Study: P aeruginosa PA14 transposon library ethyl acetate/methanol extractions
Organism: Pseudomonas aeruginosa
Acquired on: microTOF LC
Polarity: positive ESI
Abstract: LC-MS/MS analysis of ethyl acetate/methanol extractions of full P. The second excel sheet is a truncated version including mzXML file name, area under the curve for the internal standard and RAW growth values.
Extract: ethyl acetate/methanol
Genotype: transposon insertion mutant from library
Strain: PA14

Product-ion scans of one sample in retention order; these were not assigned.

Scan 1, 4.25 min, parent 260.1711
mz_values: [133.0509,146.0617,147.0676,159.0663,172.0765,174.0562,175.0639,176.0676,186.0570,188.0724,189.0761,258.1820]
intensity_values: [2,15,16,4,2,2,100,9,2,16,5,5]

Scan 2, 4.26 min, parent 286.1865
mz_values: [158.0612,159.0684,160.0733,162.0557,172.0757,175.0636,176.0648,183.0672,184.0763,185.0805,186.0803,188.0709,198.0906,240.1399]
intensity_values: [45,66,14,40,45,41,14,21,100,21,25,13,61,30]

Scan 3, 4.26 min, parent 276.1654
mz_values: [147.0670,159.0656,160.0768,162.0535,172.0777,175.0627,186.0890,188.0686,189.0754,200.1043,202.0825,273.2039,274.1808,276.1656]
intensity_values: [10,14,10,15,10,32,6,17,7,7,5,30,100,9]

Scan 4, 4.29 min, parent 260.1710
mz_values: [130.0671,146.0598,147.0678,175.0640,176.0677,186.0561,188.0702,189.0761,202.0901,260.1671]
intensity_values: [2,10,11,61,7,2,10,2,1,100]

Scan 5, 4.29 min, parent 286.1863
mz_values: [158.0611,159.0683,162.0540,172.0768,175.0625,176.0695,183.0692,184.0772,185.0833,188.0685,196.0742,198.0911,199.0952,284.1916]
intensity_values: [25,96,38,57,49,37,27,77,21,23,15,100,21,18]

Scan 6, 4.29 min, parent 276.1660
mz_values: [146.0582,159.0688,160.0725,162.0521,172.0767,175.0628,176.0664,186.0916,188.0771,202.0821,203.0840,214.1174,273.2073,274.1819]
intensity_values: [5,40,18,20,14,52,11,9,11,7,6,5,17,100]

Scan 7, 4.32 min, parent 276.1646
mz_values: [147.0672,159.0684,160.0723,161.0707,162.0591,172.0745,175.0621,176.0692,188.0747,189.0807,202.0881,273.2056,274.1850,276.1635]
intensity_values: [7,13,7,6,6,8,56,18,13,7,19,25,100,25]

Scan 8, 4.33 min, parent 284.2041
mz_values: [158.0614,159.0700,172.0763,175.0594,176.0706,183.0661,184.0766,185.0812,186.0575,188.0728,198.0894,199.0960,212.1055,240.1370]
intensity_values: [24,81,21,48,24,25,78,35,32,26,100,19,25,28]

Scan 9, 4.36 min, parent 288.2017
mz_values: [158.0592,159.0682,160.0737,162.0556,172.0776,175.0609,176.0708,183.0692,184.0765,185.0851,186.0857,188.0705,198.0914,286.1806]
intensity_values: [13,100,17,31,38,38,11,14,46,11,33,12,47,83]

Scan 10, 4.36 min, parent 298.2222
mz_values: [105.0332,132.0832,158.0647,159.0660,172.0747,173.0842,174.0801,176.0705,184.0759,212.1108,230.0476,236.0904,239.1165,296.1927]
intensity_values: [18,15,25,98,100,28,28,15,16,20,19,22,20,28]

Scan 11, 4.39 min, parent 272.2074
mz_values: [159.0689,160.0730,168.0821,172.0760,173.0816,174.0881,175.0620,184.0756,185.0827,186.0898,187.0981,198.0896,199.0960,270.1862]
intensity_values: [100,13,7,56,12,3,3,77,30,15,3,4,4,80]

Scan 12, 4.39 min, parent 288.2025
mz_values: [146.0613,158.0621,159.0685,160.0705,162.0542,172.0762,175.0630,176.0675,183.0675,184.0761,186.0882,188.0723,198.0909,286.1808]
intensity_values: [12,17,100,17,30,33,32,10,16,43,21,12,44,65]

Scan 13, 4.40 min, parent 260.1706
mz_values: [146.0600,147.0659,159.0645,162.0507,174.0539,175.0624,176.0669,186.0562,187.0624,188.0716,189.0759,201.0810,202.0817,258.1528]
intensity_values: [18,27,5,4,3,100,8,34,3,29,7,3,12,28]

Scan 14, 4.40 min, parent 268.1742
mz_values: [158.0613,159.0679,168.0807,170.0634,172.0764,173.0833,183.0680,184.0764,185.0835,186.0908,198.0938]
intensity_values: [3,31,13,2,19,4,4,100,40,12,9]

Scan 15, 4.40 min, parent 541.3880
mz_values: [159.0625,260.1288,270.1845,271.1952,272.2007,273.2041,286.1672,288.1930,299.7218,303.1080,339.1070,401.2659,433.9671,437.1777]
intensity_values: [3,4,100,4,73,18,4,8,4,4,3,3,3,3]

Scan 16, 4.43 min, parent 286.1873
mz_values: [156.0802,158.0596,159.0681,160.0745,162.0558,172.0764,175.0627,183.0689,184.0758,185.0814,186.0803,198.0916,199.0978,226.1229]
intensity_values: [12,37,75,12,26,26,16,21,82,32,18,100,27,12]

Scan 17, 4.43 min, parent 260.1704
mz_values: [130.0663,146.0602,147.0681,148.0695,172.0738,174.0530,175.0626,176.0681,177.0700,186.0574,187.0598,188.0716,201.0761,258.1504]
intensity_values: [5,15,13,4,5,6,100,14,4,26,6,11,5,24]

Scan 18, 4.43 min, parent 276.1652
mz_values: [146.0631,154.0623,159.0688,160.0721,162.0779,172.0787,173.0769,175.0627,176.0675,188.0711,189.0820,215.1199,273.2005,274.1855]
intensity_values: [7,4,12,13,6,4,6,45,14,17,6,4,29,100]

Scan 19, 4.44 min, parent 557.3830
mz_values: [120.0774,159.0627,170.0586,172.0761,270.1879,271.1876,272.2009,286.1796,287.1814,288.1941,289.2024,318.0132,427.8417,504.5720]
intensity_values: [6,7,7,6,84,14,76,100,24,42,11,7,6,7]

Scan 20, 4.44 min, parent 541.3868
mz_values: [186.0877,209.1046,270.1874,271.1897,272.1986,273.2036,284.1930,286.1843,287.1016,321.9812,385.1147,401.1643,409.2863,487.8607]
intensity_values: [6,5,85,16,100,18,6,19,5,6,5,6,5,6]

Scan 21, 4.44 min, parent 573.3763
mz_values: [159.0788,162.0591,245.0071,261.1582,283.1516,286.1814,287.1850,287.9662,288.1943,289.1950,292.9305,381.9565,408.1652,532.6423]
intensity_values: [5,6,6,6,6,100,26,7,27,14,6,6,5,7]

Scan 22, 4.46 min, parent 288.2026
mz_values: [158.0627,159.0690,160.0708,162.0568,172.0752,175.0631,176.0687,183.0685,184.0752,185.0830,186.0847,188.0706,198.0900,286.1810]
intensity_values: [21,100,12,21,37,59,16,10,29,10,21,16,24,52]

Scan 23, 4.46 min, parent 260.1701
mz_values: [130.0621,133.0522,146.0590,147.0678,172.0679,174.0584,175.0635,176.0662,186.0524,188.0711,189.0762,235.0537,258.1491,260.1665]
intensity_values: [2,2,4,7,2,2,35,9,10,6,2,2,9,100]

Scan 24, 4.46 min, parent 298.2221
mz_values: [130.0694,159.0700,160.0711,172.0768,173.0806,184.0761,186.0878,198.0972,200.0756,211.0983,212.9195,214.1210,296.2006,298.2179]
intensity_values: [5,41,6,53,8,9,6,6,4,5,5,4,14,100]

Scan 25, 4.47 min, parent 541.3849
mz_values: [159.0709,172.0763,222.1128,267.0524,270.1853,271.1848,272.2012,273.1953,274.2177,287.9774,312.9642,419.1718,455.7319,505.1167]
intensity_values: [9,6,5,6,98,19,100,7,6,5,6,7,6,5]

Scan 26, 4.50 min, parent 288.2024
mz_values: [146.0607,159.0692,160.0741,162.0553,172.0765,174.0569,175.0628,176.0682,184.0788,186.0846,188.0724,200.1020,202.0868,286.1830]
intensity_values: [10,100,9,14,25,8,70,14,8,25,24,11,9,41]

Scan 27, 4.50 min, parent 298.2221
mz_values: [77.0393,132.0835,145.0572,158.0688,159.0676,160.0725,172.0760,173.0803,184.0763,185.0869,186.0908,199.0982,296.1985,298.2188]
intensity_values: [3,3,3,3,28,11,46,12,6,6,4,6,12,100]

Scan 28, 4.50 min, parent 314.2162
mz_values: [147.0632,158.0597,159.0702,160.0722,172.0735,175.0628,183.0701,184.0735,185.0869,188.0711,190.0741,198.0942,296.2021,296.3384]
intensity_values: [42,83,100,62,77,56,60,56,50,61,33,63,90,45]

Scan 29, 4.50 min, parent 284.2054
mz_values: [146.0615,159.0699,160.0750,172.0758,175.0647,183.0699,184.0761,186.0601,188.0721,198.0922,202.0883,212.1058,226.1272,284.2020]
intensity_values: [10,72,27,49,45,16,35,39,13,48,8,9,8,100]

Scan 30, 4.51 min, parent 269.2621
mz_values: [159.0693,160.0725,168.0814,172.0774,173.0819,184.0772,185.0846,186.0903,198.0922]
intensity_values: [29,3,9,20,4,100,40,15,7]

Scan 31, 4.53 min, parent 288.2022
mz_values: [147.0665,158.0597,159.0681,160.0711,162.0564,172.0752,175.0665,176.0685,184.0736,186.0879,188.0751,200.1044,270.1846,286.1811]
intensity_values: [8,9,100,14,27,33,35,10,7,21,19,7,8,26]

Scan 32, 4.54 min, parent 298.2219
mz_values: [158.0617,159.0693,160.0735,172.0748,173.0850,183.0746,184.0788,185.0809,186.0917,198.0889,198.7926,210.0901,296.2069,298.2177]
intensity_values: [6,35,12,44,17,3,9,3,10,4,3,7,9,100]

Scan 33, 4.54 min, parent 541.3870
mz_values: [270.1857,271.1891,272.2022,273.2053]
intensity_values: [68,10,100,14]

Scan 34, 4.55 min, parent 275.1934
mz_values: [158.0614,159.0689,160.0717,161.0732,172.0766,173.0797,174.0840,175.0634,188.0715,272.2029,273.2068]
intensity_values: [2,26,20,3,14,11,2,10,3,71,100]

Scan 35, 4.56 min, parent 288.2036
mz_values: [158.0601,159.0688,160.0724,162.0555,172.0766,173.0816,175.0632,176.0702,186.0905,187.0938,188.0715,214.1233,270.1837,286.1834]
intensity_values: [13,100,10,22,30,9,19,6,29,4,5,5,6,8]

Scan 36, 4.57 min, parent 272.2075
mz_values: [147.0680,158.0601,159.0682,160.0722,168.0832,172.0755,173.0827,175.0631,184.0749,185.0829,186.0886,188.0732,198.0931,270.1844]
intensity_values: [4,6,100,16,6,58,13,7,65,30,7,3,6,73]

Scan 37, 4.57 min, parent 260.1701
mz_values: [130.0691,133.0519,146.0589,147.0675,148.0694,158.0593,174.0548,175.0598,176.0674,186.0543,188.0708,189.0697,215.0823,258.1469]
intensity_values: [5,9,35,24,6,6,7,100,20,27,27,7,6,37]

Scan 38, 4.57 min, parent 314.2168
mz_values: [158.0613,159.0691,160.0723,162.0578,172.0801,173.0891,175.0658,184.0766,185.0811,188.0706,198.0918,211.1000,212.1085,312.1971]
intensity_values: [72,100,36,55,74,42,30,64,63,30,41,28,30,39]

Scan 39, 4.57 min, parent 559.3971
mz_values: [160.0771,162.0508,186.0875,236.0217,270.1834,271.1853,272.2002,273.2136,274.1797,288.1943,289.1903,290.2093,300.2298,384.0018]
intensity_values: [3,4,4,4,35,9,100,11,7,78,15,3,5,4]

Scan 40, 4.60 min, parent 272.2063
mz_values: [147.0648,158.0591,159.0686,160.0716,168.0848,172.0733,173.0807,175.0620,184.0741,185.0821,186.0843,187.0973,214.1236,270.1855]
intensity_values: [6,3,100,8,8,44,11,10,51,22,7,3,2,54]

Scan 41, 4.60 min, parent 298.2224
mz_values: [130.0673,145.0491,158.0615,159.0681,160.0731,172.0748,173.0816,184.0754,186.0911,198.0927,200.1065,210.0920,212.1119,296.2000]
intensity_values: [5,5,7,79,17,100,14,13,6,10,9,6,5,18]

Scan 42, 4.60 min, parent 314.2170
mz_values: [146.0585,158.0610,159.0673,162.0578,172.0758,173.0780,175.0601,184.0760,185.0791,198.0886,202.0818,212.1038,296.2028,312.2026]
intensity_values: [25,45,100,18,98,19,31,47,29,18,18,24,16,21]

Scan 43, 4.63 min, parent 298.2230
mz_values: [130.0633,158.0583,159.0687,160.0741,172.0757,173.0814,174.0842,184.0773,186.0898,197.0789,198.0932,199.0960,210.0899,296.1992]
intensity_values: [7,5,100,14,97,22,4,8,11,6,10,5,3,24]

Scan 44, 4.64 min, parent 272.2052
mz_values: [130.0595,147.0655,159.0688,160.0788,168.0802,172.0747,173.0811,175.0631,184.0773,185.0818,186.0694,187.0909,188.0745,270.1863]
intensity_values: [9,9,95,9,11,28,9,33,47,35,10,12,15,100]

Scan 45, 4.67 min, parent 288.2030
mz_values: [146.0602,147.0677,159.0679,162.0542,172.0760,174.0581,175.0630,176.0672,186.0580,187.0581,188.0712,189.0768,202.0868,286.1851]
intensity_values: [19,17,7,4,3,6,100,15,25,4,31,6,6,29]

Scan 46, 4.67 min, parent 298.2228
mz_values: [130.0619,159.0671,160.0720,172.0771,173.0832,183.0719,184.0773,185.0806,186.0885,196.0784,198.0863,200.1058,210.0928,296.2026]
intensity_values: [8,100,26,100,35,8,14,10,11,6,7,8,8,39]

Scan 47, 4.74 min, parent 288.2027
mz_values: [146.0591,147.0679,159.0673,160.0742,174.0582,175.0631,176.0681,186.0559,187.0565,188.0714,189.0747,200.0692,202.0909,286.1841]
intensity_values: [13,15,7,3,3,100,15,33,5,27,5,7,5,43]

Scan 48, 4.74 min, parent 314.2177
mz_values: [158.0577,159.0683,160.0765,162.0550,172.0741,175.0605,176.0645,183.0717,184.0771,185.0847,188.0695,198.0903,199.0951,296.2027]
intensity_values: [17,100,44,27,87,32,21,21,90,22,30,23,26,19]

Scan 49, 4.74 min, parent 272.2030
mz_values: [146.0595,158.0575,159.0682,169.0788,172.0793,175.0618,184.0748,185.0800,187.0577,188.0750,198.0941,234.0767,270.1824,272.2017]
intensity_values: [12,4,39,4,14,13,30,13,4,14,7,5,21,100]

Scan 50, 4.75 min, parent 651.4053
mz_values: [109.1021,111.0528,135.1182,153.0588,153.1258,154.1303,171.1371,189.1487,190.1524,239.0890,275.1004,277.1022,293.1211,353.0266]
intensity_values: [23,10,17,9,100,15,85,8,8,13,12,12,20,8]

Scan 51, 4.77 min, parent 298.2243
mz_values: [145.0535,146.0600,158.0623,159.0681,160.0727,172.0762,173.0817,184.0763,185.0857,186.0895,198.0921,200.1007,210.0923,296.2023]
intensity_values: [4,2,5,95,13,100,28,12,4,7,5,2,4,5]

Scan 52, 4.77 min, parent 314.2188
mz_values: [158.0601,159.0681,160.0739,162.0549,172.0751,175.0617,176.0706,184.0752,186.0891,188.0719,198.0906,199.0975,202.0882,296.2035]
intensity_values: [27,100,24,21,71,24,14,29,18,17,20,16,13,14]

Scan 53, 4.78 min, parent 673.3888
mz_values: [111.0481,170.0666,179.1452,187.0973,203.0289,229.1394,314.1597,315.1053,357.1892,381.2649,382.2643,436.4135,503.2460,527.3127]
intensity_values: [16,13,13,13,14,13,16,94,16,100,56,14,37,57]

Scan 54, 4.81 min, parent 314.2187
mz_values: [146.0605,158.0612,159.0679,160.0756,162.0565,172.0768,174.0573,175.0603,176.0681,183.0698,184.0749,185.0809,188.0709,198.0945]
intensity_values: [27,31,93,27,30,100,25,46,19,21,40,21,20,53]

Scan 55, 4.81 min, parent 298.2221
mz_values: [159.0690,160.0735,172.0756,173.0784,175.0603,177.0446,183.0671,184.0759,185.0840,196.0764,198.0882,210.0919,211.1015,296.2050]
intensity_values: [100,10,65,13,7,7,15,33,8,8,12,35,15,63]

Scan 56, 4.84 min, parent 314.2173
mz_values: [159.0683,160.0709,172.0769,174.0463,175.0619,176.0707,184.0746,186.0840,188.0676,198.0907,199.1004,210.0916,227.1028,312.2304]
intensity_values: [100,38,33,25,72,24,29,45,51,37,36,24,25,50]

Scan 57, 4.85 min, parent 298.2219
mz_values: [159.0676,160.0710,172.0767,173.0826,184.0769,185.0869,188.0697,197.0789,198.0901,199.0915,210.0966,227.9036,254.1901,296.1964]
intensity_values: [100,16,88,27,49,23,6,7,32,10,17,7,6,27]

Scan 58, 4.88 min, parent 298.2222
mz_values: [159.0685,160.0772,162.0477,168.0813,172.0759,173.0799,175.0655,184.0752,185.0859,186.0873,198.0879,202.0893,212.1075,296.1995]
intensity_values: [75,15,7,9,100,16,11,85,29,12,10,9,11,43]

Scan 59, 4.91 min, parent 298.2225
mz_values: [158.0733,159.0700,160.0716,168.0824,172.0777,173.0770,176.0712,184.0762,185.0839,186.0879,198.0934,210.0903,296.2022,298.2182]
intensity_values: [5,40,4,4,33,4,4,34,31,15,8,6,4,100]

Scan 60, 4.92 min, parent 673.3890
mz_values: [203.0210,211.1342,212.1368,263.0443,315.1052,316.1114,333.1154,357.1857,381.2597,382.2610,503.2513,504.2374,527.3277,537.2344]
intensity_values: [12,22,11,14,95,9,18,17,100,30,33,12,16,10]

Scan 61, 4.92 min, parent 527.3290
mz_values: [169.0441,182.9973,211.1326,229.1407,239.1766,245.0978,263.1129,303.1651,321.1594,329.1473,357.1931,358.1934,381.2597,382.2806]
intensity_values: [7,9,51,7,9,8,9,9,8,7,42,11,100,7]

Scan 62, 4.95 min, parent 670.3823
mz_values: [85.0305,185.0117,203.0235,221.0336,245.0391,257.1062,263.0486,287.1241,315.1066,381.2635,409.1783,503.2473,527.3116,537.2185]
intensity_values: [24,20,21,23,50,17,26,19,92,100,28,33,31,23]

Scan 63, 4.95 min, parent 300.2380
mz_values: [146.0603,159.0691,160.0737,168.0819,172.0757,173.0856,184.0770,185.0847,186.0919,198.0972,199.0966,212.1054,263.1199,298.2180]
intensity_values: [2,34,3,7,23,7,34,15,9,6,3,3,2,100]

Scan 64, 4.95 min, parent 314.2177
mz_values: [146.0632,158.0614,159.0677,160.0767,162.0581,172.0784,175.0640,183.0669,184.0743,186.0844,188.0673,198.0943,312.2239,314.2131]
intensity_values: [12,7,20,8,18,14,19,9,17,7,11,13,13,100]

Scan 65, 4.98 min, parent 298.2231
mz_values: [130.0643,158.0604,159.0686,160.0721,168.0807,172.0750,173.0832,183.0737,184.0758,185.0834,186.0901,198.0896,199.1017,296.2008]
intensity_values: [9,9,90,16,10,48,9,5,100,60,35,13,4,6]

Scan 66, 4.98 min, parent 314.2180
mz_values: [146.0602,159.0688,160.0762,162.0542,172.0753,174.0596,175.0609,183.0676,184.0754,186.0895,188.0722,198.0914,240.1353,312.2259]
intensity_values: [19,100,17,35,48,16,78,18,39,35,53,85,18,55]

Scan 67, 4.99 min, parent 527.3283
mz_values: [169.0443,187.0629,211.1327,212.1279,263.1237,332.1364,355.2226,357.1874,358.1909,373.2371,381.2620,382.2640,474.8556,525.3216]
intensity_values: [13,16,79,14,11,11,11,100,27,11,42,24,13,14]

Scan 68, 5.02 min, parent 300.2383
mz_values: [158.0620,159.0679,160.0737,161.0770,168.0844,172.0759,173.0819,174.0843,184.0747,185.0829,186.0900,198.0887,199.0975,298.2178]
intensity_values: [4,44,6,3,6,46,9,4,38,26,9,8,3,100]

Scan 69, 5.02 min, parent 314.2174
mz_values: [146.0635,159.0674,160.0746,162.0486,172.0749,173.0824,174.0568,175.0631,184.0759,186.0910,188.0726,245.1064,312.2308,314.2129]
intensity_values: [9,42,14,6,35,11,6,19,8,14,14,6,100,69]

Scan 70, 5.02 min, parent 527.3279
mz_values: [173.0135,187.0625,206.0921,211.1292,212.1310,310.0722,317.1154,345.9253,357.1870,381.2584,382.2647,415.2389,439.2412,527.3204]
intensity_values: [9,17,14,74,22,10,9,9,74,100,13,9,10,88]

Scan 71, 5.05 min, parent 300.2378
mz_values: [159.0686,160.0671,168.0803,170.0693,172.0760,173.0788,182.0949,184.0737,185.0823,186.0864,187.0971,298.2169]
intensity_values: [41,4,8,4,39,7,2,37,31,12,2,100]

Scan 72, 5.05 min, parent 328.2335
mz_values: [145.0444,158.0590,159.0632,162.0505,172.0764,173.0782,174.0518,184.0755,186.0925,188.0730,190.0205,197.0877,202.0853,326.2457]
intensity_values: [9,18,20,11,30,14,8,12,11,7,7,8,11,100]

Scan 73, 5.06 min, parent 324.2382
mz_values: [119.0873,159.0720,168.0857,171.0487,172.0773,173.0840,184.0756,185.0816,186.0931,198.0903,199.0962,205.0317,214.1202,242.0820]
intensity_values: [19,28,20,21,99,27,100,49,29,41,55,20,23,25]

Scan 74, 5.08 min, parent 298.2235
mz_values: [130.0618,159.0680,160.0750,168.0816,172.0767,173.0804,184.0767,185.0837,186.0903,198.0928,199.0951]
intensity_values: [3,51,4,8,39,5,100,42,18,11,3]

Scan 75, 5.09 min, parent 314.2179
mz_values: [146.0616,159.0684,162.0558,172.0750,174.0562,175.0641,176.0677,188.0733,189.0785,202.0855,227.0910,245.1067,263.1201,298.2192]
intensity_values: [37,65,41,51,64,100,26,61,39,33,23,29,27,21]

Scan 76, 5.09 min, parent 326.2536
mz_values: [143.0784,159.0685,160.0743,172.0757,184.0751,185.0868,186.0913,198.0910,199.0982,200.1186,212.1013,214.1224,252.8911,324.2325]
intensity_values: [8,52,13,61,37,27,22,59,18,8,10,9,10,100]

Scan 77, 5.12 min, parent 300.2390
mz_values: [145.0525,146.0567,158.0622,159.0687,160.0729,168.0821,172.0770,173.0816,184.0773,185.0823,186.0899,198.0957,214.1192,298.2159]
intensity_values: [4,3,4,94,13,4,93,17,49,33,16,4,6,100]

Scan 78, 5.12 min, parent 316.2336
mz_values: [146.0617,158.0630,159.0673,160.0726,162.0554,172.0770,174.0587,175.0629,186.0846,187.0992,188.0724,200.1102,298.2108,314.2114]
intensity_values: [16,7,64,8,26,34,7,50,19,10,17,7,9,100]

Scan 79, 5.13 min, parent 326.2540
mz_values: [154.0623,159.0690,160.0692,172.0749,173.0783,184.0778,186.0941,190.0319,197.0794,198.0918,199.0909,224.1035,256.1638,324.2338]
intensity_values: [11,51,9,97,16,56,16,21,8,42,8,11,8,100]

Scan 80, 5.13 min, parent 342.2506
mz_values: [130.0620,159.0694,160.0692,162.0534,172.0781,184.0794,186.0578,188.0755,201.0749,209.0862,211.1003,214.1119,220.0276,340.2274]
intensity_values: [14,38,14,21,44,27,29,15,15,23,15,18,16,100]

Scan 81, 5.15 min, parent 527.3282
mz_values: [158.9901,169.0491,185.0046,187.0575,211.1322,212.1343,263.1081,287.1167,357.1879,358.1896,359.1830,381.2561,382.2764,509.3212]
intensity_values: [11,8,8,8,67,10,9,7,100,22,12,88,17,7]

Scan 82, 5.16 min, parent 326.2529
mz_values: [146.0518,159.0676,160.0762,172.0755,173.0757,184.0756,185.0814,186.0855,190.0294,198.0955,199.0955,225.1219,324.2321,326.2494]
intensity_values: [3,15,6,29,4,13,13,6,4,13,7,4,32,100]

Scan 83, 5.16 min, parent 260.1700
mz_values: [133.0517,146.0633,147.0659,162.0506,174.0546,175.0618,176.0669,186.0572,188.0707,190.0909,200.0969,202.0854,245.1163,258.1487]
intensity_values: [14,22,43,10,12,100,38,10,12,10,12,20,12,20]

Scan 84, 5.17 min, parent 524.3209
mz_values: [85.0307,135.1156,147.0008,153.1252,169.0457,211.1316,263.1140,269.0971,313.0873,357.1887,381.2531,391.1556,410.1757,433.2409]
intensity_values: [24,15,12,22,14,73,22,14,15,60,100,22,17,13]

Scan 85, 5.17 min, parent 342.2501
mz_values: [146.0672,153.1299,158.0591,159.0715,172.0757,176.0702,177.0688,184.0736,185.0784,200.1083,214.0900,226.1198,229.1394,340.2272]
intensity_values: [33,38,48,65,43,30,56,100,86,43,31,51,34,90]

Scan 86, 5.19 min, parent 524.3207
mz_values: [182.9961,187.0506,211.1293,221.0304,245.0982,263.1093,305.1211,329.1270,331.1334,357.1868,381.2603,382.2692,415.2312,433.2585]
intensity_values: [11,24,32,11,11,15,14,9,13,44,100,9,12,11]

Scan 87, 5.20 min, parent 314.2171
mz_values: [98.9761,146.0603,174.0573,175.0632,184.0755,188.0703,189.0680,203.0204,221.1102,227.0972,228.0888,245.1039,263.1166,312.1949]
intensity_values: [24,66,27,100,17,52,37,21,30,38,21,89,32,28]

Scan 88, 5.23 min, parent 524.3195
mz_values: [120.0215,153.1241,167.0052,171.1345,211.1307,221.0339,227.0926,245.1008,263.0531,287.1122,305.1314,339.1671,357.1886,381.2623]
intensity_values: [15,43,12,35,62,16,18,21,15,14,18,12,100,74]

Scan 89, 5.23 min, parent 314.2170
mz_values: [112.9911,146.0593,162.0534,171.0325,175.0627,188.0719,189.0710,209.0768,227.0933,228.0984,229.1012,245.1076,263.1133,312.2029]
intensity_values: [20,25,26,22,100,69,58,35,22,25,21,66,40,33]

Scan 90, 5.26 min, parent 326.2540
mz_values: [146.0601,159.0684,160.0731,172.0765,173.0802,183.0701,184.0756,185.0810,186.0890,198.0925,199.0954,200.1031,212.1069,324.2312]
intensity_values: [5,46,8,81,29,8,30,13,12,54,10,5,6,100]

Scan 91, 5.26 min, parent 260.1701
mz_values: [116.0536,119.0780,132.0466,146.0572,147.0655,174.0549,175.0627,176.0693,186.0571,187.0627,188.0734,189.0818,191.0943,258.1579]
intensity_values: [14,17,15,26,38,22,100,31,14,14,59,23,14,14]
